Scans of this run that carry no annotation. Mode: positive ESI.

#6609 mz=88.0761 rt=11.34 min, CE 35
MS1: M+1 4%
strong (above 30% of base peak): 88.0762. weak (below 5%): 70.0658 72.0450 72.9504 74.0290.

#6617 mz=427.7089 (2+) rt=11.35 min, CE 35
strong (above 30% of base peak): 70.0658 84.0813 129.1023 427.7091 483.1945. medium (5-30%): 86.0605 147.1126 225.0869 244.1655 329.1932 372.2242 411.2093 484.1960 611.2527.

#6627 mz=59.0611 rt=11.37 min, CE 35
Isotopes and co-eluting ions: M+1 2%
strong (above 30% of base peak): 59.0611.

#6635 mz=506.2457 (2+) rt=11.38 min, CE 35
strong (above 30% of base peak): 84.0813 129.1024 186.1237 506.2471 644.2994. medium (5-30%): 70.0657 84.0450 86.0606 171.0765 304.8741 318.1300 327.1776 531.2535 645.3004.

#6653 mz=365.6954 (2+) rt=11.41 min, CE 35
strong (above 30% of base peak): 84.0813 129.1023 175.1189 329.1930 356.6903. medium (5-30%): 70.0658 84.0450 169.0607 255.1449 272.1717 312.1674 330.1963 357.1915 365.6980.

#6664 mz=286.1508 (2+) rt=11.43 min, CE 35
strong (above 30% of base peak): 227.1026 286.1508. medium (5-30%): 70.0658 181.0971 208.1080 209.0920 226.1184 269.1244. weak (below 5%): 84.0813 139.0502 199.1075 251.1140.

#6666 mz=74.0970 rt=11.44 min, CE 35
strong (above 30% of base peak): 74.0971. medium (5-30%): 56.0503. weak (below 5%): 52.6240 56.0532 56.4652 57.3381 61.7122 61.7585 61.7660 64.2739 66.8652 69.5965 69.6148 69.6346.

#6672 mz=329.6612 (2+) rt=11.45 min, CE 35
strong (above 30% of base peak): 70.0658 84.0814 129.0183 129.1025 158.0926 175.1190. medium (5-30%): 84.0450 112.0872 116.0707 127.0867 155.0813 195.0764 215.1136 304.1613.

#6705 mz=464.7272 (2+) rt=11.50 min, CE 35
strong (above 30% of base peak): 70.0658 86.0606 110.0717 129.1024 141.0658 159.0765 187.0714 329.1939 371.6957 372.1977 457.2888. medium (5-30%): 102.0554 203.3646 304.8765.

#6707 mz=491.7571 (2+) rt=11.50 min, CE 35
strong (above 30% of base peak): 70.0658 84.0813 129.1022 491.7576. medium (5-30%): 84.0451 86.0607 102.0553 104.0711 130.0501 148.0606 152.0566 175.1192 187.0713 241.0813.

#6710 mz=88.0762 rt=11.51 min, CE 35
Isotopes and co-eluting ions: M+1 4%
strong (above 30% of base peak): 88.0762. weak (below 5%): 56.9359 70.0658 72.0451 78.0219.

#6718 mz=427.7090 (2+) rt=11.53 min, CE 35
strong (above 30% of base peak): 70.0658 427.7094 483.1944. medium (5-30%): 84.0814 127.0868 129.1024 147.1128 155.0451 244.1657 311.1462 372.2242 411.2094 484.1978 611.2528.

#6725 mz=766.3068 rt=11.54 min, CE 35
strong (above 30% of base peak): 470.1883 523.2822 523.7831 525.2681 561.2886 572.8122 573.3142 622.3500 622.8503 689.3818 740.2845 747.8979 748.0996 748.4034.

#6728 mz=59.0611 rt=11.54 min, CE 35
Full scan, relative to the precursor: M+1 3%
strong (above 30% of base peak): 59.0611. weak (below 5%): 59.0356 59.0875.

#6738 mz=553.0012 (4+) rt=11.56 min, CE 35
strong (above 30% of base peak): 644.3006 685.6400. medium (5-30%): 155.0816 171.0768 186.1241 268.1295 299.1717 318.1299 327.1775 628.6156 628.9515 645.3035 685.3051 685.9764.

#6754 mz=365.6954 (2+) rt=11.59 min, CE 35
strong (above 30% of base peak): 84.0813 129.1024 175.1189 329.1928 356.6904. medium (5-30%): 70.0658 84.0449 102.0554 152.0567 216.1341 301.1748 312.1660 330.1962 357.1919.

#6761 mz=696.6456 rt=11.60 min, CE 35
strong (above 30% of base peak): 523.2803 523.7814 561.2876 572.8138 573.3156 622.3474 622.8501 689.3837. medium (5-30%): 466.7380 470.1874 517.2254 573.8174 574.3175 673.3727.

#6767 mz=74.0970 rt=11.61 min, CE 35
strong (above 30% of base peak): 74.0971. medium (5-30%): 56.0503. weak (below 5%): 50.5984 52.0689 56.9108 64.5295 64.5942 67.1308 67.1373 67.9212 68.6796 69.9203 69.9502 70.0260.

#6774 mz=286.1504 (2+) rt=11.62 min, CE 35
strong (above 30% of base peak): 227.1025 286.1507. medium (5-30%): 70.0658 84.0814 127.0980 129.1025 175.1193 181.0970 209.0918 226.1194 251.1134 269.1241 329.1925. weak (below 5%): 195.1491.

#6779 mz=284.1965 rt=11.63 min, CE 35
strong (above 30% of base peak): 67.0933 67.1000 70.0660 73.0292 84.0813 98.9848 123.0550 146.0272 192.0328 193.1337 195.1493 207.0907 238.0203 239.1390.

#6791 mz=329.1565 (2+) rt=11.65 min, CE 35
strong (above 30% of base peak): 175.1190 195.0765 270.1082 329.1570. medium (5-30%): 70.0658 84.0814 127.0867 129.0184 129.1024 153.0660 157.0133 158.0926 237.0984 312.1302.

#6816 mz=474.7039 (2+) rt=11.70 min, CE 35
strong (above 30% of base peak): 70.0659 84.0450 84.0813 102.0554 127.0868 129.1025 141.0659 159.0765 175.1190 187.0716 304.8685 347.1682. medium (5-30%): 110.0717 204.9131.

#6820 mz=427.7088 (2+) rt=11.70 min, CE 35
strong (above 30% of base peak): 70.0658 84.0814 427.7093 483.1943. medium (5-30%): 127.0866 129.1022 155.0452 244.1656 301.1873 311.1467 372.2237 411.2097 484.1971 611.2516.

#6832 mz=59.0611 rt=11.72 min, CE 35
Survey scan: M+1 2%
strong (above 30% of base peak): 59.0611. weak (below 5%): 59.0870.

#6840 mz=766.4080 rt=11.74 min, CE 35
strong (above 30% of base peak): 470.1879 523.2787 523.7822 561.2869 572.8151 573.3140 622.3466 622.8486 689.3820 739.4025 748.0971 748.2006 748.4021 748.6021.

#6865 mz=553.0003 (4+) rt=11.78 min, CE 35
strong (above 30% of base peak): 155.0813 171.0758 186.1243 628.9496 644.3005 645.3010 685.3060 685.9728. medium (5-30%): 299.0606 355.0695 685.6382 687.7981 1513.4467 1965.0103.

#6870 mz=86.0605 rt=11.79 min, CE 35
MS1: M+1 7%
strong (above 30% of base peak): 69.0342 86.0606. medium (5-30%): 66.9884.

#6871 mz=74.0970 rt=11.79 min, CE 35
strong (above 30% of base peak): 74.0971. medium (5-30%): 56.0502. weak (below 5%): 52.3162 57.0342 59.5442 66.7409.

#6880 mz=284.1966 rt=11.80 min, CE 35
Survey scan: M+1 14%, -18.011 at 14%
strong (above 30% of base peak): 73.0969 84.0813 86.8974 86.9700 91.1161 98.9844 109.9809 110.0718 110.9297 146.0269 151.0798 165.1388 238.0197 239.1380.

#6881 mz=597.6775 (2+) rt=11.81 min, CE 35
strong (above 30% of base peak): 97.0289 138.0550 173.0921. medium (5-30%): 126.0553 128.0707 144.0655 168.0658 186.0760 239.1032 302.1342 373.1716 445.1935 516.2294 605.2787.

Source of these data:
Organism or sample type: Bacteroides fragilis
MS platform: Thermo Q-Exactive HF
Study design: Stable isotope-resolved metabolomics of polyamine biosynthesis by gut microbes. Fecal microbes from healthy humans and mice, and single Bacteroides strains, were incubated anaerobically with 13C-labelled inulin. Human and mouse microbiomes are compared.
Preparation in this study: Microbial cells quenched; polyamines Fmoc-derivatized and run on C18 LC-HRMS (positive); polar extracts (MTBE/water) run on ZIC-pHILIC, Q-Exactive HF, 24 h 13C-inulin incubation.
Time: 24 h
Strain: ATCC 25285
Method: HILIC-HRMS
Treatment: 13C-labelled inulin tracer
Material: microbial cells
Project: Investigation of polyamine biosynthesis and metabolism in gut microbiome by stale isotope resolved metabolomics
